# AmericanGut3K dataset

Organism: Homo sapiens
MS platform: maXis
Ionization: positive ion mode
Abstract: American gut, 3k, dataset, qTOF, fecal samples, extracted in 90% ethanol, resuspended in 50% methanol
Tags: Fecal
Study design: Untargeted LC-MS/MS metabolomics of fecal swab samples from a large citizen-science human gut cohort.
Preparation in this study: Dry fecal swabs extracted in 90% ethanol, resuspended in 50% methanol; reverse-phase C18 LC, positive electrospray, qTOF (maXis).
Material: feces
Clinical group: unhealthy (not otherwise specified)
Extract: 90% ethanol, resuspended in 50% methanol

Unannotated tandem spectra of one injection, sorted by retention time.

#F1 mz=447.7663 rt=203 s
- over 60%: 133.084,89.059
- 25 to 60%: 439.256,177.110,221.135,210.115,439.757,166.085,188.105,428.266,232.126
- 5 to 25%: 144.075,429.265,342.188,445.282,439.206,155.095,189.043

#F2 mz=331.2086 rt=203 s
- over 60%: 331.208
- 5 to 25%: 329.189
- up to 5%: 329.682,182.056,200.990,259.152,117.065,197.127,147.045,273.936,153.001,158.928,155.067,229.078,329.149,176.094,249.148,301.127

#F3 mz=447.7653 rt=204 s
- over 60%: 89.058
- 25 to 60%: 133.085,177.111,210.118,221.137,428.259,102.067,439.250,439.755
- 5 to 25%: 193.046,261.127,199.121,166.089,237.070,238.093,178.112,90.063,394.067

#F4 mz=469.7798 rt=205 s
- over 60%: 89.059,461.267,133.084
- 25 to 60%: 177.111,461.769,144.077,188.104,254.144,458.792,166.091
- 5 to 25%: 221.136,243.150,469.784,210.111,265.162,467.238,232.147,200.128

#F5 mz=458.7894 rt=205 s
- over 60%: 133.084
- 25 to 60%: 177.115,89.059
- 5 to 25%: 457.234,450.273,221.142,199.120,265.161,243.151,80.054,166.089,155.099,450.778,212.132,188.103,87.042,90.062,210.120

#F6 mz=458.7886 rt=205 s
- over 60%: 133.085,177.112,89.058
- 25 to 60%: 221.137
- 5 to 25%: 265.163,243.153,457.243,199.128,450.272,134.088,144.075,428.760,166.094,309.186,457.179,456.256,428.258,155.092

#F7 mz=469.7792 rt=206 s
- over 60%: 133.083,177.112,461.267,450.276
- 25 to 60%: 89.058,166.089,232.128,458.785,188.103,461.765,221.139
- 5 to 25%: 254.145,102.068,450.773,144.075,80.054,124.080,210.116

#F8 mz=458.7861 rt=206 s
- over 60%: 133.085,177.112
- 25 to 60%: 89.059,87.046
- 5 to 25%: 155.096,265.164,166.084,221.139,199.121,232.132,80.055,242.936,188.103,90.064,457.113,456.232,208.135,272.147

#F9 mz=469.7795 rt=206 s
- over 60%: 89.059
- 25 to 60%: 133.085,461.266,166.087,177.109,232.130,199.124
- 5 to 25%: 188.104,155.097,221.142,144.077,102.066,124.081,87.042,296.169,80.054,459.303,450.279

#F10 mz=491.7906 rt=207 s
- over 60%: 89.059,133.085
- 25 to 60%: 188.102,481.305,177.109,232.128,199.122,210.114,483.786,491.790,166.087,221.136
- 5 to 25%: 489.313,155.096,472.284,332.094,480.794,233.784

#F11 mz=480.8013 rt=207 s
- over 60%: 133.084,89.058
- 25 to 60%: 177.113,221.139,188.103,479.247
- 5 to 25%: 199.123,243.154,265.165,155.104,124.080,144.074,210.114,309.189,418.198,238.004,164.111,397.235

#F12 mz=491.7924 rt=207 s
- over 60%: 89.059,133.084
- 25 to 60%: 483.277,483.780,177.109,480.795,102.067
- 5 to 25%: 491.795,243.154,472.791,210.118,472.292,221.130,265.165,254.140,166.088,481.299,144.077

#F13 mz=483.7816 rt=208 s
- over 60%: 89.058
- 25 to 60%: 133.085,221.136,177.112,232.126,155.102,472.789,166.088
- 5 to 25%: 210.113,243.150,199.122,131.071,309.176,482.269,408.363,90.064,243.128,175.093

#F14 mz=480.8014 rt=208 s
- over 60%: 177.109,89.059,133.085
- 25 to 60%: 199.123,221.137,479.245
- 5 to 25%: 472.284,349.185,243.144,134.083,285.134,103.038,265.163,230.139,479.202,295.698,478.286,353.215

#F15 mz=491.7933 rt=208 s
- over 60%: 89.059
- 25 to 60%: 177.112,133.085,483.278,188.103,193.044,210.116
- 5 to 25%: 481.300,144.074,475.215,480.797,491.796,483.783,166.087,237.073,199.126,243.144,221.144

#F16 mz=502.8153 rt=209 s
- over 60%: 133.085,89.060,177.113
- 25 to 60%: 221.137,188.104,166.088,501.261
- 5 to 25%: 265.166,243.153,283.176,500.289,494.308,494.801,199.125,500.133,327.198,472.808,500.785

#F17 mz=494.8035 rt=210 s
- over 60%: 133.084,89.059,177.112
- 25 to 60%: 199.123
- 5 to 25%: 80.055,221.141,134.091,155.098,237.080,483.277,219.114,142.088,87.039,131.064,491.750,168.106,176.097,286.819

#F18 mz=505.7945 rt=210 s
- over 60%: 89.058,133.084,177.112
- 5 to 25%: 199.125,221.135,210.115,265.163,87.047,80.054,155.096,166.089,134.088,188.103,243.139,305.157,360.238,483.274,360.729

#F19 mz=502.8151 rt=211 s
- over 60%: 89.059,133.085,177.111,221.140
- 25 to 60%: 199.123,243.149,494.300
- 5 to 25%: 144.074,210.115,232.127,502.816,155.099,102.067,166.088,178.113,254.144,265.161,175.091

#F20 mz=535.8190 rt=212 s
- over 60%: 133.085,527.308
- 25 to 60%: 535.818,89.057,177.110,210.113
- 5 to 25%: 527.809,193.047,524.827,519.258,519.215,221.133,525.331,520.254,155.097,232.127,516.319,533.367

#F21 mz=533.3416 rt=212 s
- over 60%: 89.060,133.084,525.330,527.309
- 25 to 60%: 533.342,177.106,524.839,265.159,516.826,210.119,254.137
- 5 to 25%: 166.089,309.192,525.833,124.082,516.321,131.068,146.093

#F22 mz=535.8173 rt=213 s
- over 60%: 89.059,133.085,535.815
- 25 to 60%: 527.299,193.046,527.808,188.102,221.136,177.113,524.833
- 5 to 25%: 144.074,199.126,525.332,254.139,232.128,276.155,90.060,519.256

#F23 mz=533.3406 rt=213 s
- over 60%: 177.110,527.309,524.828,89.059
- 25 to 60%: 133.087,525.339,188.099,254.142,527.814
- 5 to 25%: 221.135,124.081,298.170,210.114,166.090,134.087,237.080,525.834,144.077

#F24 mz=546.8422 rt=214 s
- over 60%: 89.059,133.084
- 25 to 60%: 155.098,177.114
- 5 to 25%: 545.298,124.080,178.113,210.112,265.165,166.087,188.100,199.123,282.135,546.838,343.157,161.118,208.128,219.128

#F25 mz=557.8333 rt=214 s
- over 60%: 89.059,549.316,546.840
- 25 to 60%: 133.085,549.822,276.156,188.102,547.836
- 5 to 25%: 548.342,210.122,538.795,298.168,178.113,309.677,144.077,547.338,550.722,221.134

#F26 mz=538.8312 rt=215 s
- over 60%: 89.059,221.136,177.111,133.085
- 25 to 60%: 155.096
- 5 to 25%: 199.127,134.087,164.111,536.330,124.083,117.092,175.081,113.061,193.050,146.094,186.114,265.160,228.010

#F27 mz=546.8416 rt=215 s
- over 60%: 89.058,133.084
- 25 to 60%: 177.110,546.846
- 5 to 25%: 188.105,545.291,243.154,155.099,221.140,199.124,90.065,353.223,166.094,210.116,117.092,144.075,283.173,232.120

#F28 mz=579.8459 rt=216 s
- over 60%: 89.059,133.084,571.330
- 25 to 60%: 579.843,177.111,568.849,569.357,577.370,571.835,193.050,254.144
- 5 to 25%: 563.263,144.077,572.333,237.073,276.155,569.863,298.162

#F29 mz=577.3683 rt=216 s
- over 60%: 133.085,577.366
- 25 to 60%: 89.059,193.049,177.109,232.126,569.868,568.860,90.061,571.834,243.149,571.334
- 5 to 25%: 295.696,563.263,560.330,575.299,276.150,419.214

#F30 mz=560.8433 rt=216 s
- over 60%: 133.085
- 25 to 60%: 89.058,177.111,155.097
- 5 to 25%: 221.137,168.106,243.149,549.823,557.837,199.123,166.091,134.087,263.157,125.083,265.170,124.079,466.294,553.853

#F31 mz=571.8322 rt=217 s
- over 60%: 89.058,133.084
- 25 to 60%: 177.114,265.164,254.148,221.135,232.132
- 5 to 25%: 210.115,199.127,166.085,298.169,107.071,392.761,90.062,131.068,560.345,134.089,253.783

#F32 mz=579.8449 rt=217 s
- over 60%: 133.084,177.112,89.058,579.850
- 25 to 60%: 571.329,221.138,166.090,569.363,193.051,577.868
- 5 to 25%: 569.866,276.154,563.285,237.075,571.833,232.127,265.163,188.102

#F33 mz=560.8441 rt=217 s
- over 60%: 133.084,89.058
- 25 to 60%: 177.111,155.097,243.150,557.834
- 5 to 25%: 221.139,199.130,146.092,102.066,124.079,147.064,164.109,236.132,190.097,87.051,531.729,553.822

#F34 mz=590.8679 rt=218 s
- over 60%: 133.084,89.058
- 25 to 60%: 177.110,589.323
- 5 to 25%: 265.162,210.111,175.096,117.088,590.876,254.137,166.088,404.757,287.182,582.362,445.110,571.322,221.129,558.673

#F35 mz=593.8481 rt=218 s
- over 60%: 177.110,89.059,133.084
- 25 to 60%: 221.136,155.097
- 5 to 25%: 590.869,243.149,342.194,135.099,175.097,232.129,265.179,569.304,371.226,80.052,570.314,492.672,469.503

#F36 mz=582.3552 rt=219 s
- over 60%: 133.085,177.113
- 25 to 60%: 221.136,155.100,265.162
- 5 to 25%: 134.086,243.154,571.318,579.365,131.064,250.733,288.158,441.264,580.377,579.838,547.114,534.119,181.057

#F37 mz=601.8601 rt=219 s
- over 60%: 133.085,89.059,593.349,601.859
- 25 to 60%: 177.114,590.868,593.850,221.137,166.091
- 5 to 25%: 594.348,582.352,591.371,252.170,599.387,276.153,599.869,265.160,210.113

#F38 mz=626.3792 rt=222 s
- over 60%: 623.032
- 25 to 60%: 624.032
- 5 to 25%: 133.086,89.058,177.110,541.014,622.036,458.990,624.381,623.870,245.938
- up to 5%: 285.948,212.913,165.945

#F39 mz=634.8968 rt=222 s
- over 60%: 177.110,133.085
- 25 to 60%: 188.105,243.149,276.165
- 5 to 25%: 89.058,199.128,146.095,178.123,144.077,210.117,634.905,409.018,134.087,166.090,633.333,232.145,632.881

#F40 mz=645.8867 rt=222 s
- over 60%: 645.889,89.059,133.083
- 25 to 60%: 643.910,177.110,643.415,221.138,644.002,634.896
- 5 to 25%: 637.880,635.896,188.102,637.373,295.687,626.381,426.260,248.151,603.112

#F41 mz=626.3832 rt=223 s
- over 60%: 623.034
- 5 to 25%: 624.029,133.085,541.008,177.111,89.059,622.025,265.165,221.139
- up to 5%: 559.024

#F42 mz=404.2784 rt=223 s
- over 60%: 404.274,351.232,386.267
- 25 to 60%: 369.241,387.255,370.235
- 5 to 25%: 245.145,341.246,309.184,173.096,125.098,199.147,352.229,145.098,173.130,227.140,126.098,185.095

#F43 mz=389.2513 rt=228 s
- over 60%: 389.252
- 5 to 25%: 387.236
- up to 5%: 169.095,187.086,271.032,290.200,255.022,257.056,318.961,161.081,290.238,109.102,193.066,373.963,99.987,133.102,136.074,252.077

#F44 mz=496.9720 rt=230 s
- over 60%: 177.112,133.082
- 25 to 60%: 89.058,221.139
- 5 to 25%: 102.066,103.040,155.096,414.327,134.087,243.150,90.062,396.335,161.118,166.094,374.182,294.830,409.156,417.247

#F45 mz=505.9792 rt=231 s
- over 60%: 133.085
- 25 to 60%: 177.110,89.059
- 5 to 25%: 504.273,199.124,146.092,486.277,155.081,155.103,422.243,221.136,102.064,499.198,186.087,235.789,265.164,286.145,396.982

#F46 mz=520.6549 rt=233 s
- over 60%: 518.289
- 5 to 25%: 500.283,89.057,133.085,483.275,482.265,177.112,124.081,146.092,199.126,262.158,166.087,159.084,288.172
- up to 5%: 221.130,169.105,141.067,131.073

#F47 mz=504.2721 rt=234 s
- over 60%: 504.276
- 25 to 60%: 468.250
- 5 to 25%: 487.271,486.265,178.058,101.061,422.256,124.074,256.090,251.160,156.079,276.153,142.088,287.208,397.241,469.255,169.022,460.149

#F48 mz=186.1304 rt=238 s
- over 60%: 163.114,145.103
- 5 to 25%: 181.122,164.115,129.069,170.987,75.024,157.976,89.041,125.059,160.979,141.959,99.061,166.960,143.978

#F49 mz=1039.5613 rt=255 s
- over 60%: 502.297
- 5 to 25%: 503.297,466.277,484.280,467.285
- up to 5%: 171.118,501.877

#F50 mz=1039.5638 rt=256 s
- over 60%: 502.295
- 5 to 25%: 503.300,484.285,466.274,504.305,467.275
- up to 5%: 485.290

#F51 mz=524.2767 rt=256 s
- over 60%: 524.275
- 5 to 25%: 462.274,235.149,521.333,204.107,466.182,212.107,302.202,270.123,453.159,458.984,489.262,481.262,297.178,381.189,143.089,151.073,163.142

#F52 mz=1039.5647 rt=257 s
- over 60%: 502.296
- 25 to 60%: 503.298
- 5 to 25%: 466.273,484.280,504.303,467.281,485.295
- up to 5%: 502.215

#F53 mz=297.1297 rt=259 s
- over 60%: 297.128
- 5 to 25%: 95.082,235.131,195.029,107.074,236.135,237.103,193.144,155.146,157.109,291.026,175.026,176.115,215.126
- up to 5%: 257.250,295.156,280.269,282.149

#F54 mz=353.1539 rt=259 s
- over 60%: 353.158
- 5 to 25%: 235.135,151.112,233.108,293.130,145.063,342.656,147.069,261.126,133.097,211.131,217.972,81.069,151.150,319.189,334.261,341.048
- up to 5%: 175.115

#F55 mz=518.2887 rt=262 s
- over 60%: 518.293
- 5 to 25%: 500.279,280.173,281.176,482.267,516.290,266.146,159.113,171.118,131.084,143.858,120.084,248.140,143.084,133.086,266.188,183.078,414.858

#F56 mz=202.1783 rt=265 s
- over 60%: 202.180
- 5 to 25%: 174.181,184.174
- up to 5%: 156.183,109.103,157.172,169.119,186.104

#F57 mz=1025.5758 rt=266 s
- over 60%: 524.281
- 25 to 60%: 502.293,525.279
- 5 to 25%: 503.296,601.051,703.175,466.265,177.109,562.148,693.912,462.279,173.122,259.201,945.425,422.276,583.164,609.299,642.183

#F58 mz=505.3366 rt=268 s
- over 60%: 502.294,503.298
- 25 to 60%: 466.273
- 5 to 25%: 467.277,484.284,171.115,485.288,131.085
- up to 5%: 468.282

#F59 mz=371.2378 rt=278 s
- over 60%: 371.240
- 5 to 25%: 349.004,173.098,369.202,325.251,132.079,109.097,134.102,157.032,299.160,369.175,123.117,213.167,357.919,354.235,116.849,125.093,309.160

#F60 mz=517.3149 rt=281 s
- over 60%: 480.289,171.115
- 25 to 60%: 517.314,498.301,481.290
- 5 to 25%: 499.297,515.293,172.114,247.132,515.246,482.296,515.139,169.101,495.996,498.227,483.220,500.296,121.064

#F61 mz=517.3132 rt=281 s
- over 60%: 480.293,517.313,498.294
- 25 to 60%: 171.115,481.292,172.121
- 5 to 25%: 499.307,205.085,262.161,247.133,500.329,479.338,143.083,482.256,214.092,250.160,197.097,222.144

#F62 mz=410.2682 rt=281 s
- over 60%: 410.266
- 5 to 25%: 137.008,311.036,235.166,207.210,111.079,110.070,408.194,394.298,326.255
- up to 5%: 408.341,149.132

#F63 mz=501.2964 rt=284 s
- over 60%: 233.116
- 25 to 60%: 482.272,191.067
- 5 to 25%: 234.119,146.098,483.279,484.269,192.074
- up to 5%: 465.291,291.015,275.124,498.363,235.057,497.241

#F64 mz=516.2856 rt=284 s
- over 60%: 480.292
- 25 to 60%: 171.115,498.301,481.288
- 5 to 25%: 499.304,262.167,247.126,143.083,128.061,173.130,129.070,347.269
- up to 5%: 172.119,423.229,477.266,376.743,115.055,223.064

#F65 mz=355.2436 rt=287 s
- over 60%: 355.242
- 5 to 25%: 337.190,154.983,271.204,86.098,187.144,171.057,353.174,297.159,131.088,173.129,105.072,179.068,304.193,310.006,337.236,124.967,195.121

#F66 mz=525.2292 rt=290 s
- over 60%: 525.230
- 5 to 25%: 221.153,523.303,145.100,143.086,225.117
- up to 5%: 117.069,406.189,204.133,462.079,287.131,227.142,95.085,184.073,188.148,111.076,205.154,446.232

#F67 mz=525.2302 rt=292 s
- over 60%: 525.232
- 5 to 25%: 203.141,465.206,466.204,119.083,523.296,111.085,463.074
- up to 5%: 500.140,456.023,251.809,345.170,506.275,424.948,109.103,385.218,437.133,494.735

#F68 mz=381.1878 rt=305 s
- over 60%: 381.184
- 25 to 60%: 321.163
- 5 to 25%: 261.144,343.135,161.129,224.964,333.366,121.064,181.059,79.056,121.100,122.106,259.171,327.097,363.238,195.109,341.110,131.087

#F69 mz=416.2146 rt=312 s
- over 60%: 119.085
- 5 to 25%: 135.080,120.087,337.112,147.060,414.345,373.123,391.151,416.211
- up to 5%: 409.161

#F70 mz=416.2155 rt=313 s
- over 60%: 119.085
- 5 to 25%: 135.080,120.088,147.066,129.053,221.159
- up to 5%: 391.143

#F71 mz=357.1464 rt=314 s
- over 60%: 357.144
- 5 to 25%: 145.102,355.242,123.028,296.169,266.162,332.193,211.090,155.105,177.125,91.056,259.089,333.191,348.716,116.987,235.209,159.112,267.262

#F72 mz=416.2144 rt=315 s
- over 60%: 119.085
- 5 to 25%: 416.216,135.078
- up to 5%: 357.147,221.156

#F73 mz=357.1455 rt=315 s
- over 60%: 357.147
- 5 to 25%: 333.196,355.236,163.141,174.066,109.063,355.267,260.242,183.123,207.136,91.052,332.309,135.113,337.208,141.072,190.137,314.183,332.194

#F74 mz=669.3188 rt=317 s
- over 60%: 357.145
- 25 to 60%: 358.149
- 5 to 25%: 355.145,344.145,283.173,429.228,129.101,277.110,400.170,368.311,117.086,369.149,493.213,322.161,534.162,612.300,303.188,335.165
